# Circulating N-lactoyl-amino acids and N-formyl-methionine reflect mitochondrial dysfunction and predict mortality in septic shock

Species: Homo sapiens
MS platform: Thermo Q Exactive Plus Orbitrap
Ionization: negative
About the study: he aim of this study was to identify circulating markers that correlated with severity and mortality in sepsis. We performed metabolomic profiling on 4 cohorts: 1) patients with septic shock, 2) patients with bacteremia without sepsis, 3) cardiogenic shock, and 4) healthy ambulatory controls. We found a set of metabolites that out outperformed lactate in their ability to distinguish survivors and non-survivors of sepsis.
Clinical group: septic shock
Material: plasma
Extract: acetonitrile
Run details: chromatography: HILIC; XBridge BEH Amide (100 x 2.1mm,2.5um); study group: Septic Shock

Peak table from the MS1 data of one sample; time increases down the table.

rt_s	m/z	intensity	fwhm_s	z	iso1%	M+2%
393	90.028	5.9e4	22	-	-	-
393	260.966	5.7e4	7	-	-	-
393	105.047	5.6e4	24	-	-	-
393	199.170	5.4e4	23	-	-	-
393	552.951	5.4e4	5	-	-	-
393	95.952	5.1e4	6	-	-	-
393	138.020	4.8e4	8	-	-	-
394	230.031	5.2e5	5	-	-	-
394	96.956	2.5e5	6	-	-	-
394	227.104	1.4e5	11	-	-	-
394	142.051	1.3e5	6	-	-	-
394	382.869	6.1e4	7	-	-	-
394	134.047	4.5e4	15	-	-	-
394	94.005	4.3e4	18	-	-	-
394	202.941	4.0e4	7	-	-	-
394	92.975	3.9e4	16	-	-	-
396	260.873	4.8e5	7	-	-	-
396	342.876	2.0e5	7	-	-	-
396	166.014	1.2e5	18	-	-	-
396	424.880	7.6e4	7	-	-	-
396	200.986	7.0e4	7	-	-	-
396	276.847	6.7e4	6	-	-	-
397	173.009	9.8e5	11	1	7	-
397	116.929	7.1e5	5	-	-	-
397	85.030	5.7e5	7	-	-	-
397	107.046	2.6e5	5	-	-	-
397	240.938	2.0e5	9	-	-	-
397	322.941	1.4e5	4	-	-	-
397	298.922	6.7e4	6	-	-	-
397	358.851	4.5e4	6	-	-	-
398	135.030	9.1e5	6	-	-	-
398	172.958	7.4e5	4	-	-	-
398	165.040	5.9e5	4	-	-	-
398	147.030	3.4e5	6	-	-	-
398	168.078	2.5e5	5	-	-	-
398	147.041	1.9e5	4	-	-	-
398	191.056	1.6e5	4	-	-	-
398	175.025	1.3e5	5	-	-	-
398	146.046	1.2e5	5	-	-	-
399	405.028	8.5e5	7	-	-	-
399	373.010	2.1e5	7	-	-	-
399	209.030	1.3e5	6	-	-	-
401	114.055	2.7e5	6	-	-	-
402	347.003	3.8e5	27	-	-	-
402	348.999	2.3e5	12	-	-	-
402	100.040	2.0e5	6	-	-	-
402	123.545	1.4e5	7	-	-	-
403	643.103	9.2e5	7	-	-	-
403	143.082	9.0e5	6	-	-	-
403	159.114	8.3e5	6	-	-	-
403	157.098	6.7e5	5	-	-	-
403	86.025	6.3e5	6	-	-	-
403	203.104	6.2e5	6	-	-	-
403	288.393	5.9e5	7	-	-	-
403	293.812	5.6e5	9	-	-	-
403	77.298	5.2e5	5	-	-	-
403	292.101	4.3e5	7	-	-	-
403	625.113	3.8e5	3	-	-	-
403	88.039	3.7e5	5	-	-	-
403	101.048	3.6e5	6	-	-	-
403	291.919	3.1e5	7	-	-	-
403	73.023	2.7e5	6	-	-	-
403	935.194	2.7e5	12	-	-	-
403	87.032	1.9e5	7	-	-	-
403	229.083	1.8e5	9	-	-	-
403	201.088	1.6e5	6	-	-	-
403	636.085	1.6e5	17	-	-	-
403	189.088	1.5e5	8	-	-	-
403	171.077	1.4e5	5	-	-	-
403	130.087	1.3e5	9	-	-	-
403	185.093	1.3e5	8	-	-	-
404	340.022	7.7e5	5	-	-	-
404	73.030	6.7e5	14	-	-	-
404	369.060	5.1e5	6	-	-	-
404	215.067	4.5e5	7	-	-	-
404	82.259	4.2e5	5	-	-	-
404	169.977	3.9e5	5	-	-	-
404	168.006	3.5e5	5	-	-	-
404	663.061	3.0e5	3	-	-	-
404	244.001	2.8e5	5	-	-	-
404	145.098	2.3e5	6	-	-	-
404	203.067	1.3e5	13	-	-	-
404	156.524	1.3e5	10	-	-	-
405	351.050	3.7e5	9	-	-	-
405	426.997	3.1e5	8	-	-	-
405	366.986	3.0e5	5	-	-	-
405	87.031	7.0e4	8	-	-	-
406	348.105	2.0e5	5	-	-	-
407	205.035	5.9e5	19	-	-	-
407	391.009	3.5e5	11	-	-	-
407	397.079	1.3e5	9	-	-	-
407	403.100	8.4e4	5	-	-	-
407	188.056	7.4e4	6	-	-	-
407	105.047	6.2e4	448	-	-	-
407	217.003	5.8e4	6	-	-	-
407	118.998	4.5e4	20	-	-	-
409	91.030	2.3e5	27	-	-	-
409	219.015	1.4e5	6	-	-	-
409	102.056	3.9e4	86	-	-	-
410	101.061	9.5e5	37	-	-	-
410	307.078	3.5e5	6	-	-	-
410	331.079	2.0e5	5	-	-	-
410	191.009	1.5e5	19	-	-	-
410	239.077	5.0e4	44	-	-	-
411	209.030	2.2e5	26	-	-	-
411	305.063	1.9e5	5	-	-	-
411	238.093	6.8e4	255	-	-	-
411	607.131	5.4e4	7	-	-	-
411	171.139	5.0e4	33	-	-	-
411	181.045	4.9e4	8	-	-	-
411	143.035	4.8e4	147	-	-	-
411	84.009	4.3e4	44	-	-	-
411	175.025	4.3e4	21	-	-	-
412	272.071	1.9e5	12	-	-	-
412	665.085	1.6e5	17	1	25	-
412	116.072	1.1e5	68	-	-	-
412	401.069	9.4e4	6	-	-	-
412	158.989	5.4e4	69	-	-	-
412	407.089	4.9e4	5	-	-	-
412	191.004	4.4e4	9	-	-	-
413	449.153	8.7e5	5	1	14	-
413	143.021	7.3e4	39	-	-	-
413	224.073	5.8e4	6	-	-	-
413	280.043	5.0e4	7	-	-	-
413	995.124	4.2e4	11	-	-	-
414	329.038	2.7e5	13	-	-	-
414	294.993	2.4e5	19	-	-	-
414	116.928	1.7e5	12	-	-	-
414	392.131	1.5e5	6	-	-	-
414	411.032	8.5e4	15	-	-	-
414	261.072	6.3e4	19	-	-	-
414	134.018	5.6e4	46	-	-	-
414	116.983	5.3e4	19	-	-	-
416	173.009	9.1e5	24	1	8	-
416	147.030	6.9e5	23	-	-	-
416	91.030	2.4e5	5	-	-	-
416	78.959	2.0e5	11	-	-	-
416	293.998	6.0e4	19	-	-	-
416	335.158	5.4e4	5	-	-	-
416	725.016	5.3e4	16	-	-	-
416	335.036	4.9e4	27	-	-	-
416	367.028	4.8e4	18	-	-	-
416	127.001	4.6e4	68	-	-	-
417	627.139	1.4e5	18	-	-	-
417	290.922	9.7e4	6	-	-	-
417	515.018	5.8e4	27	-	-	-
417	250.987	5.4e4	17	-	-	-
417	709.049	4.9e4	14	-	-	-
417	541.023	3.9e4	6	-	-	-
418	196.976	2.8e5	7	-	-	-
418	221.067	9.6e4	69	-	-	-
418	126.017	8.9e4	310	-	-	-
418	293.135	7.8e4	10	-	-	-
418	649.121	7.1e4	17	-	-	-
418	334.089	5.8e4	5	-	-	-
418	299.156	4.8e4	8	-	-	-
418	671.102	4.1e4	14	-	-	-
419	101.061	9.9e5	313	-	-	-
419	99.007	7.2e5	322	1	4	-
419	335.047	5.4e5	32	1	12	-
419	101.025	2.7e5	465	-	-	-
419	357.029	2.7e5	32	1	10	-
419	433.014	2.5e5	23	-	-	-
419	191.027	2.1e5	19	-	-	-
419	439.032	1.0e5	40	-	-	-
419	117.016	1.0e5	55	-	-	-
419	150.056	9.6e4	82	-	-	-
419	351.022	9.2e4	63	1	23	-
419	703.034	7.1e4	17	-	-	-
419	247.057	6.6e4	12	-	-	-
419	190.989	5.4e4	13	-	-	-
419	148.033	5.1e4	17	-	-	-
419	658.067	4.9e4	19	-	-	-
419	99.926	4.7e4	76	-	-	-
419	80.012	4.1e4	31	-	-	-
420	96.970	7.3e5	13	-	-	-
420	190.036	3.5e5	34	1	11	-
420	212.075	2.3e5	295	-	-	-
420	91.051	1.7e5	96	-	-	-
420	448.989	1.0e5	28	-	-	-
420	373.003	9.2e4	63	-	-	-
420	687.068	8.9e4	15	-	-	-
420	137.036	8.4e4	93	-	-	-
420	344.013	5.9e4	19	-	-	-
420	519.040	4.0e4	11	-	-	-
422	146.046	1.3e5	132	-	-	-
422	253.032	9.6e4	29	-	-	-
422	435.137	4.1e4	5	-	-	-
423	143.916	1.4e5	50	-	-	-
423	307.151	1.1e5	12	-	-	-
423	190.931	8.0e4	10	-	-	-
423	313.172	6.5e4	7	-	-	-
423	199.170	5.7e4	296	-	-	-
424	191.031	9.5e4	19	-	-	-
424	191.107	6.5e4	7	-	-	-
424	569.054	6.2e4	7	-	-	-
424	575.071	5.2e4	15	-	-	-
424	591.036	4.2e4	10	-	-	-
425	341.999	8.4e5	24	1	15	-
425	260.998	3.9e5	25	1	7	10
425	105.038	1.0e5	353	-	-	-
425	115.004	9.7e4	67	-	-	-
425	276.973	6.1e4	24	-	-	-
425	427.008	5.0e4	24	-	-	-
425	300.004	4.5e4	16	-	-	-
425	159.030	3.9e4	168	-	-	-
426	120.012	3.3e5	25	-	-	-
426	91.030	2.2e5	120	-	-	-
426	320.062	1.7e5	6	-	-	-
426	300.991	1.1e5	24	-	-	-
426	122.025	8.8e4	78	-	-	-
426	151.984	8.3e4	24	-	-	-
426	553.090	5.3e4	11	-	-	-
426	74.007	4.8e4	20	-	-	-
426	302.052	4.2e4	6	-	-	-
428	358.975	5.3e4	45	-	-	-
428	141.012	4.1e4	6	-	-	-
429	349.088	7.0e4	7	-	-	-
430	316.045	3.5e5	31	1	16	-
430	84.029	3.9e4	153	-	-	-
431	103.004	7.5e4	139	-	-	-
433	296.038	1.6e5	29	-	-	-
433	722.708	1.1e5	11	2	69	-
433	163.025	6.5e4	143	-	-	-
433	118.942	6.4e4	75	-	-	-
433	241.021	3.9e4	21	-	-	-
434	174.041	9.5e4	57	-	-	-
434	203.068	5.5e4	35	-	-	-
435	240.015	5.3e4	25	-	-	-
436	368.059	5.4e4	13	-	-	-
438	165.040	3.7e5	132	-	-	-
438	455.007	7.5e4	66	-	-	-
438	240.001	3.9e4	32	-	-	-
439	191.056	9.1e4	83	-	-	-
439	142.996	6.8e4	76	-	-	-
443	200.945	5.8e4	66	-	-	-
448	274.141	4.9e4	8	-	-	-
448	260.125	4.0e4	14	-	-	-
449	196.054	6.7e4	95	-	-	-
449	302.948	6.7e4	53	-	-	-
449	82.954	4.1e4	63	-	-	-
452	270.943	4.5e4	56	-	-	-
453	201.136	2.9e5	12	1	9	-
453	328.984	1.1e5	54	-	-	-
453	193.035	4.8e4	95	-	-	-
454	182.989	6.2e4	66	-	-	-
454	196.983	5.6e4	61	-	-	-
454	283.139	4.1e4	12	-	-	-
456	220.945	1.2e5	58	-	-	-
456	344.958	5.4e4	51	-	-	-
456	204.913	4.8e4	55	-	-	-
456	368.976	3.8e4	49	-	-	-
457	183.016	7.0e4	102	-	-	-
460	167.021	5.4e5	16	1	4	-
460	182.032	4.5e5	263	-	-	-
461	286.974	9.2e4	55	-	-	-
461	411.043	6.6e4	124	-	-	-
461	116.960	3.9e4	77	-	-	-
462	204.971	1.8e5	59	-	-	-
462	165.019	1.8e5	136	-	-	-
462	305.023	6.7e4	54	-	-	-
464	246.981	2.6e5	58	1	6	-
464	100.986	2.3e5	296	-	-	-
464	262.955	1.2e5	56	-	-	-
465	181.009	5.5e5	290	-	-	-
465	114.980	6.3e4	268	-	-	-
465	144.975	4.1e4	278	-	-	-
466	298.932	1.2e5	46	-	-	-
466	345.015	5.4e4	50	-	-	-
466	320.913	4.0e4	44	-	-	-
467	263.012	1.2e5	58	-	-	-
469	282.958	2.0e5	48	-	-	-
470	380.935	6.7e4	48	-	-	-
470	180.952	5.4e4	56	-	-	-
471	200.986	1.0e5	64	-	-	-
471	276.950	4.9e4	45	-	-	-
473	116.929	6.1e5	102	-	-	-
473	364.961	9.7e4	45	-	-	-
474	200.955	7.2e4	49	-	-	-
475	118.952	4.8e4	216	-	-	-
479	136.033	8.0e5	92	-	-	-
480	187.120	8.8e4	10	-	-	-
482	213.086	1.3e5	15	-	-	-
482	72.993	8.6e4	494	-	-	-
482	419.114	4.8e4	14	-	-	-
483	277.089	1.8e5	14	-	-	-
483	375.066	1.3e5	14	-	-	-
483	391.041	5.8e4	15	-	-	-
483	359.093	5.7e4	12	-	-	-
483	413.023	4.4e4	16	-	-	-
483	397.048	4.0e4	9	-	-	-
484	255.108	7.4e5	15	1	9	-
484	195.086	3.0e5	14	1	6	-
484	305.048	3.0e5	20	-	-	-
484	271.081	2.1e5	16	-	-	-
484	369.198	2.0e5	11	1	13	-
484	337.111	1.5e5	14	-	-	-
484	327.176	9.9e4	9	-	-	-
484	174.102	6.8e4	13	-	-	-
484	171.075	6.1e4	21	-	-	-
484	467.175	4.7e4	11	-	-	-
484	285.155	4.3e4	7	-	-	-
484	489.157	4.0e4	10	-	-	-
484	309.037	4.0e4	17	-	-	-
485	347.216	1.0e5	11	-	-	-
485	149.045	5.7e4	99	-	-	-
485	178.060	5.5e4	12	-	-	-
487	293.063	3.1e5	16	-	-	-
487	145.062	2.8e5	27	1	6	-
487	156.078	6.6e4	12	-	-	-
487	451.201	5.7e4	12	-	-	-
488	155.046	1.3e5	95	-	-	-
488	189.124	5.0e4	13	-	-	-
488	147.041	4.9e4	75	-	-	-
488	95.980	4.2e4	136	-	-	-
488	132.080	3.9e4	18	-	-	-
489	293.176	1.8e5	288	1	22	-
489	107.046	1.2e5	80	-	-	-
489	131.046	9.1e4	25	-	-	-
489	104.036	5.6e4	81	-	-	-
490	146.102	1.0e6	12	1	3	-
490	159.114	7.5e5	9	1	7	-
490	154.062	7.3e5	16	1	8	2
490	341.192	1.8e5	11	-	-	-
490	313.186	1.8e5	13	-	-	-
490	313.089	1.3e5	11	-	-	-
490	299.170	8.6e4	21	-	-	-
490	168.078	7.0e4	23	-	-	-
490	118.051	6.5e4	76	-	-	-
490	325.162	5.9e4	13	-	-	-
490	251.041	5.6e4	36	-	-	-
490	243.075	5.5e4	18	-	-	-
490	361.111	5.4e4	11	-	-	-
490	423.195	5.0e4	11	-	-	-
490	186.077	4.9e4	55	-	-	-
490	333.079	4.0e4	10	-	-	-
490	241.086	3.8e4	20	-	-	-
491	265.057	2.4e5	16	1	8	-
491	185.091	1.8e5	18	-	-	-
491	267.094	9.0e4	16	-	-	-
491	331.100	6.7e4	13	-	-	-
491	229.081	5.4e4	17	-	-	-
491	197.093	4.3e4	27	-	-	-
491	397.041	4.2e4	16	-	-	-
491	120.057	3.8e4	263	-	-	-
493	145.093	1.1e5	11	-	-	-
493	247.166	4.2e4	11	-	-	-
494	309.105	5.0e4	17	-	-	-
495	385.016	3.8e4	18	-	-	-
496	227.101	2.5e5	27	-	-	-
498	347.060	8.2e4	21	-	-	-
498	145.050	5.0e4	112	-	-	-
499	161.093	4.7e4	20	-	-	-
500	139.026	4.9e4	103	-	-	-
501	433.026	4.8e4	95	-	-	-
501	171.066	4.2e4	208	-	-	-
513	191.011	7.3e4	27	-	-	-
515	173.129	9.1e4	10	-	-	-
518	286.974	5.3e4	190	-	-	-
519	345.016	4.1e4	33	-	-	-
524	191.011	9.3e4	19	-	-	-
524	191.027	9.3e4	97	-	-	-
524	200.955	5.4e4	226	-	-	-
527	191.108	3.9e4	39	-	-	-
534	191.012	1.0e5	24	-	-	-
534	485.936	8.8e4	71	-	-	-
535	191.031	4.5e4	83	-	-	-
538	344.013	9.8e4	51	-	-	-
538	508.001	8.9e4	75	-	-	-
538	583.913	6.3e4	73	-	-	-
539	193.024	2.2e5	90	-	-	-
542	425.998	2.6e5	71	-	-	-
542	561.931	4.2e4	73	-	-	-
542	248.023	3.9e4	57	-	-	-
543	191.011	1.1e5	39	-	-	-
544	91.030	2.1e5	10	-	-	-
544	112.040	8.5e4	167	-	-	-
546	78.959	5.5e5	352	-	-	-
546	300.005	7.5e4	59	-	-	-
547	92.035	7.4e5	129	-	-	-
547	190.036	3.6e5	75	-	-	-
547	103.920	4.3e4	55	-	-	-
549	294.993	1.6e5	52	-	-	-
551	463.954	2.0e5	74	-	-	-
551	543.968	6.0e4	69	-	-	-
551	293.997	4.7e4	41	-	-	-
551	427.001	4.3e4	51	-	-	-
552	688.997	8.3e4	34	1	33	-
552	567.939	4.7e4	76	-	-	-
552	372.970	4.0e4	30	-	-	-
553	200.986	1.9e5	128	-	-	-
553	273.891	7.9e4	71	-	-	-
553	710.979	7.6e4	42	-	-	-
553	86.001	4.1e4	55	-	-	-
554	465.990	7.1e4	62	-	-	-
554	344.023	6.3e4	56	-	-	-
556	461.965	1.2e5	75	1	21	-
561	590.005	3.8e4	64	-	-	-
563	116.929	6.7e5	37	-	-	-
563	119.035	6.5e5	236	-	-	-
